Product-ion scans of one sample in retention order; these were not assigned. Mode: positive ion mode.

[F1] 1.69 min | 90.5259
1) 79.018  1.00
2) 88.023  0.31

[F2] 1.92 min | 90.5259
1) 79.018  1.00
2) 88.023  0.37

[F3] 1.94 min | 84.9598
1) 84.960  1.00
2) 85.029  0.12
3) 85.040  0.21
4) 85.048  0.08
5) 85.065  0.02
6) 85.076  0.16
7) 85.084  0.02

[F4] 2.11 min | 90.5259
1) 79.018  1.00
2) 88.023  0.45

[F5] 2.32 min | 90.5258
1) 79.018  1.00
2) 88.023  0.41

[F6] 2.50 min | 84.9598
1) 84.960  1.00
2) 85.029  0.09
3) 85.040  0.22
4) 85.048  0.11
5) 85.065  0.08
6) 85.076  0.22

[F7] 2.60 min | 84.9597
1) 84.960  1.00
2) 85.028  0.09
3) 85.040  0.23
4) 85.047  0.03
5) 85.065  0.04
6) 85.076  0.21

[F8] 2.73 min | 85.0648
1) 84.960  1.00
2) 85.040  0.20
3) 85.047  0.03
4) 85.065  0.09
5) 85.076  0.17
6) 85.084  0.03

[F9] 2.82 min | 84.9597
1) 84.960  1.00
2) 85.029  0.08
3) 85.040  0.21
4) 85.047  0.03
5) 85.065  0.03
6) 85.076  0.20

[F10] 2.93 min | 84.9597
1) 84.960  1.00
2) 85.029  0.07
3) 85.040  0.17
4) 85.048  0.03
5) 85.065  0.06
6) 85.076  0.20

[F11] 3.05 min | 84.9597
1) 84.960  1.00
2) 85.029  0.07
3) 85.040  0.21
4) 85.065  0.04
5) 85.076  0.17

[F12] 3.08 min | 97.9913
1) 81.070  0.09
2) 87.004  1.00
3) 89.030  0.06
4) 90.948  0.12
5) 96.009  0.08

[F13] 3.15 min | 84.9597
1) 77.955  0.02
2) 84.960  1.00

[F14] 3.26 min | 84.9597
1) 84.960  1.00
2) 85.029  0.05
3) 85.040  0.24
4) 85.065  0.04
5) 85.076  0.22

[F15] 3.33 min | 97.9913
1) 79.054  0.09
2) 87.004  1.00
3) 90.948  0.10
4) 91.909  0.14
5) 96.009  0.16

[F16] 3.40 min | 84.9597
1) 84.960  1.00
2) 85.029  0.11
3) 85.040  0.31
4) 85.047  0.04
5) 85.065  0.05
6) 85.076  0.31

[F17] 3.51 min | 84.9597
1) 84.960  1.00
2) 85.028  0.12
3) 85.040  0.33
4) 85.048  0.08
5) 85.065  0.05
6) 85.076  0.30

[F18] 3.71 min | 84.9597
1) 84.960  1.00
2) 85.028  0.08
3) 85.040  0.53
4) 85.048  0.08
5) 85.076  0.64

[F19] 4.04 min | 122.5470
1) 79.018  1.00
2) 88.023  0.41

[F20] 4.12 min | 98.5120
1) 79.942  0.06
2) 81.045  0.26
3) 87.004  1.00
4) 90.948  0.13
5) 96.009  0.07

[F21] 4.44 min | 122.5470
1) 79.018  1.00
2) 88.023  0.39

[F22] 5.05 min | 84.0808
1) 80.909  0.05
2) 84.081  1.00

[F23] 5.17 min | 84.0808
1) 79.779  0.04
2) 84.081  1.00

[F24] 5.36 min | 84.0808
1) 83.534  0.02
2) 84.045  1.00
3) 84.056  0.13
4) 84.081  0.46

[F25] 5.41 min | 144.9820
1) 100.112  0.21
2) 103.956  0.14
3) 121.966  1.00
4) 144.982  0.07

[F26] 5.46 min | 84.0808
1) 84.045  1.00
2) 84.056  0.20
3) 84.081  0.36

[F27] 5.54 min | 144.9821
1) 100.112  0.21
2) 103.956  0.14
3) 121.966  1.00
4) 144.982  0.07

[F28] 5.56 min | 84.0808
1) 84.045  1.00
2) 84.056  0.16
3) 84.081  0.43

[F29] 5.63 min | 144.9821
1) 100.112  0.19
2) 103.956  0.15
3) 121.966  1.00
4) 144.982  0.07

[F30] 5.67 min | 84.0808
1) 82.085  0.06
2) 84.081  1.00

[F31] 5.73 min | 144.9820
1) 100.112  0.15
2) 103.956  0.14
3) 121.966  1.00
4) 144.982  0.07

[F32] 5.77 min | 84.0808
1) 83.215  0.03
2) 84.045  1.00
3) 84.056  0.15
4) 84.081  0.49

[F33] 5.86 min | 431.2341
1) 263.047  0.76
2) 319.109  0.74
3) 375.172  1.00

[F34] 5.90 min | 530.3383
1) 119.085  0.04
2) 263.046  0.22
3) 319.109  0.40
4) 320.111  0.06
5) 321.115  0.05
6) 375.172  1.00
7) 376.176  0.10
8) 377.178  0.15
9) 431.234  0.35
10) 433.240  0.07
11) 487.298  0.18

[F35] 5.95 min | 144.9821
1) 100.112  0.11
2) 103.956  0.14
3) 121.966  1.00
4) 144.982  0.08

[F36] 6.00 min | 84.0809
1) 83.364  0.03
2) 84.045  1.00
3) 84.056  0.25
4) 84.081  0.55

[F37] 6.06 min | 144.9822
1) 100.112  0.10
2) 103.956  0.14
3) 121.966  1.00
4) 144.982  0.07

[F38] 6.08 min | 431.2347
1) 263.047  0.85
2) 319.109  0.77
3) 375.172  1.00

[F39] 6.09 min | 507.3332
1) 263.047  0.05
2) 264.050  0.14
3) 265.052  0.18
4) 266.054  0.08
5) 320.113  0.18
6) 321.116  0.41
7) 322.118  0.30
8) 339.251  0.39
9) 376.176  0.24
10) 377.179  0.89
11) 378.181  1.00
12) 433.241  0.26
13) 434.244  0.63
14) 490.307  0.50

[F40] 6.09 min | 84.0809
1) 84.045  1.00
2) 84.056  0.14
3) 84.081  0.31

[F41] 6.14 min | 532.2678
1) 263.047  0.20
2) 319.109  0.43
3) 375.172  1.00
4) 431.235  0.46
5) 487.298  0.31
6) 532.265  0.19

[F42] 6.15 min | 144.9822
1) 100.112  0.11
2) 103.956  0.15
3) 121.966  1.00
4) 144.982  0.07

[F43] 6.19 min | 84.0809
1) 84.045  1.00
2) 84.081  0.46

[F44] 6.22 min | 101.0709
1) 75.312  0.03
2) 101.071  1.00

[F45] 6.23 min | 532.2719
1) 263.047  0.20
2) 319.109  0.42
3) 375.172  1.00
4) 431.235  0.45
5) 487.297  0.30
6) 532.265  0.17

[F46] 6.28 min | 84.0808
1) 84.045  1.00
2) 84.056  0.15
3) 84.081  0.51

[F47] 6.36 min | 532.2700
1) 263.047  0.19
2) 319.109  0.42
3) 375.172  1.00
4) 431.235  0.45
5) 487.297  0.32
6) 532.266  0.07

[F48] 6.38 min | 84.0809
1) 84.045  1.00
2) 84.056  0.23
3) 84.064  0.17
4) 84.081  0.73

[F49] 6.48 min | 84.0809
1) 84.045  1.00
2) 84.056  0.33
3) 84.064  0.21
4) 84.081  0.69

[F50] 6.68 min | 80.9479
1) 79.054  0.13
2) 80.948  1.00

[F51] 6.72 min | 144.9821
1) 100.112  0.10
2) 103.956  0.15
3) 121.966  1.00
4) 144.982  0.08

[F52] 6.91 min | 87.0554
1) 87.055  1.00
2) 87.063  0.15
3) 87.092  0.10
4) 87.100  0.02

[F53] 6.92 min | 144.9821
1) 100.112  0.11
2) 103.956  0.15
3) 121.966  1.00
4) 144.982  0.08

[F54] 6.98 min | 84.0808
1) 79.925  0.03
2) 84.081  1.00

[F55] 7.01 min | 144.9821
1) 100.112  0.12
2) 103.956  0.15
3) 121.966  1.00
4) 144.982  0.08

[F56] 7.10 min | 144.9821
1) 100.112  0.10
2) 103.956  0.16
3) 121.966  1.00
4) 144.982  0.08

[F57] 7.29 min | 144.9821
1) 100.112  0.10
2) 103.956  0.15
3) 121.966  1.00
4) 144.982  0.09

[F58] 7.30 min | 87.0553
1) 87.055  1.00
2) 87.064  0.16
3) 87.092  0.16

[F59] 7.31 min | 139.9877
1) 98.060  0.05
2) 98.961  0.11
3) 116.972  1.00

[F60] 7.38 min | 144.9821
1) 100.112  0.13
2) 103.956  0.14
3) 121.966  1.00
4) 144.982  0.08

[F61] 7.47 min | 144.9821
1) 100.112  0.14
2) 103.956  0.15
3) 121.966  1.00
4) 144.982  0.08

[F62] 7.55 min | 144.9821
1) 100.112  0.14
2) 103.956  0.14
3) 121.966  1.00
4) 144.982  0.08

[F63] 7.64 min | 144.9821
1) 100.112  0.10
2) 103.956  0.16
3) 121.966  1.00
4) 144.982  0.08

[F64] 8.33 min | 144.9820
1) 100.112  0.10
2) 103.956  0.14
3) 121.966  1.00
4) 144.982  0.07

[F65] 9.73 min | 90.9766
1) 84.946  0.07
2) 88.004  1.00
3) 89.002  0.19

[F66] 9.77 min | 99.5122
1) 82.029  0.05
2) 88.004  1.00
3) 97.010  0.54

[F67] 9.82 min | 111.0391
1) 79.018  0.09
2) 87.004  0.32
3) 88.004  1.00
4) 94.029  0.04
5) 97.010  0.41
6) 99.014  0.04

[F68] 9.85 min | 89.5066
1) 77.999  0.09
2) 87.004  1.00

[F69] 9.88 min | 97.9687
1) 77.999  0.08
2) 86.007  0.12
3) 87.004  1.00
4) 90.948  0.34
5) 96.009  0.10

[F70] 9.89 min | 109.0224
1) 77.001  0.08
2) 86.007  1.00
3) 88.952  0.04
4) 95.012  0.08

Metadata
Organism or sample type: Homo sapiens
Mass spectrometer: Q Exactive
Sample: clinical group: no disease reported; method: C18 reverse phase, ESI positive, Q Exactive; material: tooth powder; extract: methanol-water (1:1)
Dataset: phase2 1000 teeth
Repository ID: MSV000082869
